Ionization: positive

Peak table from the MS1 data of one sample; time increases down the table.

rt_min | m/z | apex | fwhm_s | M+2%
5.36 | 948.478 | 8.1e0 | 4 | -
5.36 | 114.978 | 6.1e0 | 3 | -
5.37 | 143.964 | 7.1e0 | 5 | -
5.38 | 223.136 | 1.6e1 | 3 | -
5.39 | 112.017 | 2.0e1 | 10 | -
5.40 | 835.263 | 3.7e1 | 3 | -
5.40 | 155.002 | 3.2e1 | 6 | -
5.40 | 156.973 | 1.2e1 | 5 | -
5.40 | 867.286 | 1.1e1 | 6 | -
5.41 | 139.965 | 1.2e1 | 3 | -
5.42 | 139.993 | 9.6e0 | 5 | -
5.43 | 159.971 | 1.2e1 | 6 | -
5.45 | 107.076 | 6.0e0 | 6 | -
5.45 | 829.179 | 8.1e0 | 5 | -
5.46 | 112.021 | 1.5e1 | 4 | -
5.46 | 145.931 | 7.1e0 | 5 | -
5.46 | 241.892 | 6.1e0 | 3 | -
5.48 | 102.097 | 2.7e1 | 8 | -
5.48 | 509.157 | 1.0e1 | 4 | -
5.49 | 744.214 | 4.3e1 | 3 | -
5.49 | 392.267 | 1.5e1 | 3 | -
5.49 | 142.966 | 1.4e1 | 8 | -
5.49 | 111.521 | 8.1e0 | 8 | -
5.50 | 741.212 | 1.2e1 | 5 | -
5.52 | 158.008 | 1.4e1 | 5 | -
5.52 | 143.963 | 1.1e1 | 5 | -
5.53 | 671.192 | 2.5e1 | 3 | -
5.53 | 759.221 | 2.4e1 | 3 | -
5.53 | 514.146 | 2.0e1 | 4 | -
5.53 | 491.136 | 1.9e1 | 4 | -
5.54 | 112.018 | 2.6e1 | 22 | -
5.56 | 182.990 | 2.3e1 | 4 | -
5.56 | 112.966 | 1.5e1 | 3 | -
5.56 | 836.272 | 1.2e1 | 4 | -
5.56 | 451.222 | 9.1e0 | 4 | -
5.57 | 801.227 | 4.7e1 | 4 | -
5.57 | 169.984 | 1.3e1 | 5 | -
5.57 | 142.959 | 9.1e0 | 5 | -
5.57 | 102.014 | 5.8e0 | 5 | -
5.58 | 155.001 | 3.3e1 | 5 | -
5.59 | 143.961 | 1.5e1 | 5 | -
5.59 | 497.185 | 1.2e1 | 4 | -
5.62 | 102.018 | 6.5e0 | 5 | -
5.62 | 468.246 | 3.5e1 | 3 | -
5.62 | 660.213 | 3.5e1 | 3 | -
5.62 | 741.196 | 8.1e0 | 4 | -
5.63 | 689.230 | 8.1e0 | 3 | -
5.64 | 599.305 | 3.0e1 | 5 | -
5.64 | 140.001 | 6.6e0 | 3 | -
5.65 | 102.095 | 2.7e1 | 11 | -
5.66 | 186.961 | 3.4e1 | 10 | -
5.66 | 171.994 | 8.1e0 | 12 | -
5.67 | 771.239 | 1.3e1 | 2 | -
5.67 | 110.021 | 2.0e1 | 23 | -
5.69 | 100.512 | 1.5e1 | 8 | -
5.70 | 741.215 | 2.0e1 | 4 | -
5.71 | 130.019 | 6.1e0 | 4 | -
5.72 | 143.969 | 1.1e1 | 2 | -
5.72 | 494.136 | 8.1e0 | 11 | -
5.72 | 285.176 | 2.2e1 | 4 | -
5.72 | 111.984 | 2.2e1 | 5 | -
5.72 | 201.013 | 2.1e1 | 4 | -
5.72 | 142.960 | 1.1e1 | 5 | -
5.73 | 511.195 | 8.1e0 | 3 | -
5.74 | 111.520 | 8.1e0 | 4 | -
5.76 | 186.966 | 3.1e1 | 5 | -
5.76 | 213.156 | 2.7e1 | 3 | -
5.76 | 330.082 | 1.5e1 | 3 | -
5.76 | 156.993 | 6.9e0 | 3 | -
5.77 | 102.094 | 2.7e1 | 16 | -
5.77 | 330.077 | 1.5e1 | 4 | -
5.78 | 130.970 | 4.3e1 | 39 | -
5.78 | 171.999 | 1.2e1 | 5 | -
5.78 | 159.973 | 1.0e1 | 12 | -
5.80 | 114.975 | 1.2e1 | 4 | -
5.80 | 145.934 | 1.0e1 | 4 | -
5.83 | 468.237 | 3.7e1 | 3 | -
5.83 | 469.253 | 1.0e1 | 3 | -
5.84 | 558.179 | 3.6e1 | 4 | -
5.84 | 169.979 | 1.5e1 | 4 | -
5.84 | 102.510 | 5.1e0 | 3 | -
5.85 | 158.005 | 1.2e1 | 11 | -
5.86 | 155.006 | 4.4e1 | 7 | -
5.86 | 100.512 | 1.4e1 | 12 | -
5.86 | 149.955 | 6.1e0 | 4 | -
5.87 | 227.031 | 1.8e1 | 4 | -
5.88 | 110.024 | 2.0e1 | 4 | -
5.89 | 143.967 | 9.1e0 | 4 | -
5.89 | 121.030 | 1.9e1 | 3 | -
5.90 | 237.967 | 4.3e1 | 3 | -
5.92 | 102.027 | 9.1e0 | 3 | -
5.93 | 358.144 | 3.4e1 | 3 | -
5.93 | 186.970 | 2.9e1 | 3 | -
5.94 | 115.969 | 1.5e1 | 11 | -
5.94 | 717.189 | 1.3e1 | 3 | -
5.95 | 201.014 | 3.1e1 | 17 | -
5.97 | 112.020 | 2.7e1 | 17 | -
5.97 | 139.963 | 8.1e0 | 4 | -
5.97 | 741.218 | 7.1e0 | 3 | -
5.99 | 155.003 | 3.9e1 | 10 | -
5.99 | 801.229 | 5.1e0 | 3 | -
5.99 | 655.209 | 5.1e0 | 5 | -
6.01 | 201.020 | 2.9e1 | 5 | -
6.03 | 631.180 | 2.6e1 | 4 | -
6.03 | 171.997 | 1.3e1 | 4 | -
6.04 | 102.094 | 2.6e1 | 4 | -
6.04 | 156.005 | 6.1e0 | 5 | -
6.05 | 158.005 | 1.5e1 | 4 | -
6.05 | 149.954 | 8.1e0 | 3 | -
6.05 | 557.183 | 8.1e0 | 3 | -
6.07 | 661.202 | 1.2e1 | 3 | -
6.07 | 719.226 | 1.1e1 | 3 | -
6.08 | 659.203 | 3.8e1 | 4 | -
6.08 | 185.990 | 2.1e1 | 4 | -
6.08 | 262.866 | 5.1e0 | 6 | -
6.09 | 331.088 | 2.7e1 | 3 | -
6.11 | 155.004 | 4.1e1 | 9 | -
6.11 | 761.228 | 1.3e1 | 4 | -
6.11 | 629.148 | 2.5e1 | 4 | -
6.13 | 182.984 | 2.4e1 | 5 | -
6.16 | 130.970 | 3.8e1 | 9 | -
6.16 | 100.512 | 1.6e1 | 21 | -
6.18 | 111.989 | 2.1e1 | 3 | -
6.18 | 142.961 | 1.3e1 | 7 | -
6.18 | 303.896 | 8.1e0 | 4 | -
6.18 | 761.235 | 5.1e0 | 5 | -
6.19 | 110.022 | 2.1e1 | 8 | -
6.19 | 566.328 | 7.1e0 | 3 | -
6.20 | 659.203 | 1.3e1 | 3 | -
6.22 | 140.999 | 7.1e0 | 5 | -
6.22 | 149.960 | 1.2e1 | 5 | -
6.24 | 171.993 | 1.2e1 | 3 | -
6.25 | 316.170 | 1.2e1 | 4 | -
6.25 | 137.990 | 5.1e0 | 4 | -
6.26 | 201.010 | 2.4e1 | 3 | -
6.26 | 142.973 | 1.1e1 | 4 | -
6.27 | 689.214 | 4.7e1 | 4 | -
6.27 | 169.980 | 1.5e1 | 4 | -
6.29 | 139.991 | 1.2e1 | 6 | -
6.30 | 159.967 | 1.3e1 | 4 | -
6.30 | 258.888 | 8.1e0 | 5 | -
6.31 | 179.144 | 2.5e1 | 3 | -
6.31 | 142.964 | 1.0e1 | 6 | -
6.31 | 102.512 | 7.1e0 | 6 | -
6.31 | 156.012 | 7.1e0 | 3 | -
6.32 | 613.179 | 9.1e0 | 3 | -
6.33 | 669.197 | 1.9e1 | 4 | -
6.33 | 895.289 | 7.6e0 | 2 | -
6.33 | 110.020 | 2.1e1 | 21 | -
6.34 | 475.136 | 1.4e1 | 3 | -
6.35 | 430.136 | 2.5e1 | 3 | -
6.36 | 130.974 | 3.9e1 | 7 | -
6.36 | 182.986 | 2.9e1 | 9 | -
6.37 | 171.995 | 1.4e1 | 4 | -
6.38 | 874.172 | 2.7e1 | 3 | -
6.38 | 117.941 | 5.1e0 | 3 | -
6.38 | 802.228 | 3.4e1 | 4 | -
6.38 | 255.217 | 1.5e1 | 6 | -
6.38 | 760.215 | 1.0e1 | 3 | -
6.38 | 807.715 | 8.1e0 | 3 | -
6.38 | 159.964 | 7.7e0 | 7 | -
6.39 | 177.058 | 2.1e1 | 7 | -
6.39 | 779.251 | 1.8e1 | 4 | -
6.39 | 765.267 | 1.4e1 | 4 | -
6.39 | 879.178 | 9.1e0 | 5 | -
6.40 | 155.005 | 4.0e1 | 7 | -
6.40 | 159.971 | 9.1e0 | 4 | -
6.41 | 547.302 | 3.1e1 | 3 | -
6.41 | 559.179 | 2.4e1 | 5 | -
6.41 | 832.146 | 1.3e1 | 6 | -
6.42 | 115.972 | 1.4e1 | 5 | -
6.42 | 629.117 | 7.1e0 | 5 | -
6.42 | 112.522 | 7.1e0 | 4 | -
6.42 | 159.119 | 6.1e0 | 4 | -
6.43 | 236.952 | 6.1e0 | 4 | -
6.44 | 113.016 | 7.3e0 | 4 | -
6.44 | 111.525 | 7.2e0 | 7 | -
6.44 | 141.000 | 7.8e0 | 4 | -
6.44 | 100.020 | 5.3e0 | 5 | -
6.46 | 101.008 | 5.1e0 | 5 | -
6.47 | 171.994 | 1.2e1 | 4 | -
6.47 | 111.518 | 7.4e0 | 5 | -
6.48 | 282.245 | 7.1e0 | 2 | -
6.48 | 165.995 | 6.1e0 | 4 | -
6.48 | 102.016 | 5.1e0 | 5 | -
6.48 | 102.033 | 5.1e0 | 3 | -
6.49 | 113.064 | 7.1e0 | 3 | -
6.51 | 111.986 | 2.1e1 | 10 | -
6.51 | 142.972 | 1.2e1 | 4 | -
6.52 | 182.991 | 3.3e1 | 13 | -
6.52 | 405.129 | 9.1e0 | 6 | -
6.53 | 185.984 | 1.6e1 | 4 | -
6.54 | 145.971 | 6.7e0 | 3 | -
6.55 | 315.181 | 8.1e0 | 2 | -
6.55 | 142.969 | 1.4e1 | 2 | -
6.55 | 139.996 | 1.1e1 | 9 | -
6.57 | 112.968 | 9.6e0 | 5 | -
6.58 | 115.967 | 2.0e1 | 14 | -
6.59 | 800.294 | 1.3e1 | 4 | -
6.60 | 186.963 | 3.3e1 | 8 | -
